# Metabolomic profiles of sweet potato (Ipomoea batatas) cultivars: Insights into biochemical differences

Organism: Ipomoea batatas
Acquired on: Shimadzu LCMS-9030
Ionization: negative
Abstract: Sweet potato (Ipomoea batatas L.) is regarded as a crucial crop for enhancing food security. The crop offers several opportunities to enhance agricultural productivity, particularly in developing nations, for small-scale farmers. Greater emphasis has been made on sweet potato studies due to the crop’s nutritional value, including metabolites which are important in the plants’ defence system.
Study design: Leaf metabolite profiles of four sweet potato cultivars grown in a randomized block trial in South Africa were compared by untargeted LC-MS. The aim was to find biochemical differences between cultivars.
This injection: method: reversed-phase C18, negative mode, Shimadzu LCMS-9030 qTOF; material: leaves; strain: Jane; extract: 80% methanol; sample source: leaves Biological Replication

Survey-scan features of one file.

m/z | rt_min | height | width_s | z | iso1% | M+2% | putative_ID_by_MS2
879.4819 | 7.34 | 7.3e3 | 6 | 1 | 51 | 16 |
543.1675 | 7.34 | 6.0e3 | 10 | 1 | 42 | - |
445.4560 | 7.34 | 5.3e3 | 4 | - | - | - |
891.4818 | 7.34 | 3.7e4 | 6 | 1 | 53 | - | C44H77O14P2-
927.5029 | 7.34 | 8.4e3 | 5 | - | - | - |
958.5459 | 7.34 | 4.4e3 | 6 | 1 | 59 | 20 |
581.1836 | 7.35 | 4.9e4 | 9 | - | - | - |
963.5241 | 7.35 | 1.1e4 | 6 | - | - | - | C44H85O18P2-
583.1867 | 7.35 | 5.8e3 | 9 | - | - | - |
446.1469 | 7.36 | 4.4e3 | 6 | 2 | 67 | - |
582.1861 | 7.36 | 1.8e4 | 8 | - | - | - |
964.5280 | 7.36 | 5.9e3 | 6 | - | - | - |
556.8480 | 7.38 | 5.0e3 | 3 | - | - | - |
555.5404 | 7.38 | 6.0e3 | 1 | - | - | - |
564.1364 | 7.39 | 6.0e3 | 17 | - | - | - |
559.2906 | 7.39 | 4.4e3 | 15 | - | - | - |
556.1082 | 7.40 | 5.1e3 | 6 | 2 | 55 | - |
555.2859 | 7.41 | 6.4e5 | 18 | 1 | 43 | 16 |
556.2166 | 7.41 | 6.2e3 | 7 | 3 | 53 | - |
555.9521 | 7.41 | 5.0e3 | 6 | - | - | - |
556.0518 | 7.41 | 4.8e3 | 7 | 2 | 69 | - |
556.1355 | 7.41 | 6.4e3 | 13 | 3 | 52 | - |
556.1935 | 7.41 | 5.9e3 | 7 | 3 | 58 | - |
555.8125 | 7.41 | 5.4e3 | 7 | - | - | - |
555.5903 | 7.41 | 5.1e3 | 7 | 3 | 90 | - |
555.8991 | 7.41 | 5.0e3 | 5 | - | - | - |
556.0802 | 7.41 | 5.2e3 | 7 | 3 | 107 | - |
555.7818 | 7.42 | 4.9e3 | 8 | - | - | - |
555.5278 | 7.42 | 4.6e3 | 2 | 2 | 94 | - |
555.6641 | 7.42 | 4.4e3 | 7 | 3 | 128 | - |
556.4424 | 7.42 | 5.2e3 | 9 | - | - | - |
572.2935 | 7.43 | 4.9e3 | 9 | - | - | - |
555.8691 | 7.43 | 4.9e3 | 5 | - | - | - |
557.4164 | 7.43 | 4.4e3 | 10 | - | - | - |
557.1653 | 7.43 | 4.3e3 | 5 | - | - | - |
571.2902 | 7.45 | 1.5e4 | 9 | - | - | - | LPI 16:0, C25H49O12P [M-H]-
819.5283 | 7.46 | 4.3e3 | 14 | - | - | - |
623.2732 | 7.47 | 1.2e4 | 20 | - | - | - |
877.4037 | 7.48 | 6.6e3 | 9 | - | - | - |
407.2212 | 7.50 | 9.3e3 | 16 | 1 | 24 | - |
325.1847 | 7.52 | 2.5e4 | 15 | 1 | 23 | 8 |
459.2525 | 7.52 | 5.0e3 | 11 | 1 | 33 | - |
927.5030 | 7.53 | 5.2e3 | 6 | - | - | - |
481.4125 | 7.53 | 4.7e3 | 2 | - | - | - |
555.1612 | 7.55 | 2.4e4 | 4 | - | - | - |
581.1836 | 7.55 | 3.9e4 | 8 | 1 | 36 | - |
963.5241 | 7.56 | 1.6e4 | 7 | 1 | 50 | - |
482.3875 | 7.56 | 5.2e3 | 7 | 3 | 51 | - |
481.4202 | 7.57 | 4.7e3 | 3 | 2 | 54 | - |
985.5064 | 7.57 | 4.3e3 | 8 | - | - | - |
445.3798 | 7.58 | 6.6e3 | 2 | - | - | - |
555.1691 | 7.59 | 2.6e4 | 3 | - | - | - |
555.1059 | 7.59 | 5.1e3 | 3 | - | - | - |
409.2368 | 7.59 | 5.0e3 | 14 | - | - | - |
398.1331 | 7.61 | 4.4e3 | 6 | 1 | 40 | - |
379.1588 | 7.61 | 5.0e3 | 6 | 1 | 36 | - |
549.2457 | 7.62 | 1.3e4 | 11 | - | - | - |
715.3717 | 7.62 | 4.7e3 | 9 | - | - | - |
483.4064 | 7.62 | 4.5e3 | 10 | 2 | 31 | - |
481.4175 | 7.62 | 4.9e3 | 2 | - | - | - |
583.1971 | 7.64 | 1.5e4 | 6 | 1 | 34 | 15 |
452.2793 | 7.64 | 5.6e3 | 9 | - | - | - | C21H43NO7P-
483.2735 | 7.65 | 2.3e5 | 9 | 1 | 24 | 5 |
965.5387 | 7.65 | 8.7e3 | 6 | - | - | - |
571.2902 | 7.67 | 1.0e4 | 8 | - | - | - | LPI 16:0, C25H49O12P [M-H]-
551.2609 | 7.67 | 7.6e3 | 8 | - | - | - |
555.1883 | 7.67 | 5.6e3 | 3 | - | - | - |
581.3015 | 7.68 | 1.8e5 | 9 | 1 | 31 | 11 |
555.1548 | 7.68 | 9.5e3 | 2 | - | - | - |
597.3057 | 7.69 | 1.2e4 | 8 | 1 | 35 | 10 | LPI 18:1, C27H51O12P [M-H]-
649.2891 | 7.69 | 5.7e3 | 7 | 1 | 34 | - |
584.3048 | 7.69 | 5.2e3 | 8 | - | - | - |
555.1610 | 7.70 | 5.9e3 | 2 | - | - | - |
582.4360 | 7.70 | 4.3e3 | 4 | - | - | - |
555.4281 | 7.71 | 6.1e3 | 4 | - | - | - |
547.3054 | 7.72 | 8.5e4 | 8 | 1 | 32 | 7 |
447.4034 | 7.73 | 4.6e3 | 1 | - | - | - |
581.4473 | 7.74 | 6.0e3 | 7 | - | - | - |
447.5599 | 7.80 | 8.3e3 | 5 | - | - | - |
478.2948 | 7.80 | 5.2e3 | 14 | 1 | 38 | - |
448.7933 | 7.80 | 4.4e3 | 19 | - | - | - |
448.6911 | 7.81 | 4.6e3 | 13 | - | - | - |
530.1754 | 7.82 | 4.7e3 | 9 | - | - | - |
566.1523 | 7.82 | 9.3e3 | 10 | - | - | - |
547.1782 | 7.83 | 9.1e4 | 11 | 1 | 37 | 12 |
280.1723 | 7.83 | 5.8e3 | 13 | - | - | - |
516.2438 | 7.83 | 5.9e3 | 29 | - | - | - |
279.1685 | 7.84 | 2.8e4 | 15 | - | - | - |
447.9662 | 7.84 | 5.8e3 | 12 | 2 | 33 | - |
448.2170 | 7.84 | 5.7e3 | 19 | 2 | 72 | - |
447.8522 | 7.85 | 6.5e3 | 12 | - | - | - |
448.3649 | 7.85 | 5.0e3 | 9 | - | - | - |
448.4131 | 7.85 | 4.7e3 | 14 | - | - | - |
448.6187 | 7.85 | 4.4e3 | 20 | - | - | - |
447.8029 | 7.85 | 7.6e3 | 12 | - | - | - |
545.1819 | 7.85 | 5.4e3 | 11 | - | - | - |
448.0674 | 7.85 | 4.4e3 | 8 | 2 | 73 | - |
279.2333 | 7.85 | 1.4e4 | 13 | - | - | - |
448.1433 | 7.85 | 5.9e3 | 7 | - | - | - |
895.5132 | 7.86 | 4.8e4 | 10 | 1 | 48 | 16 |
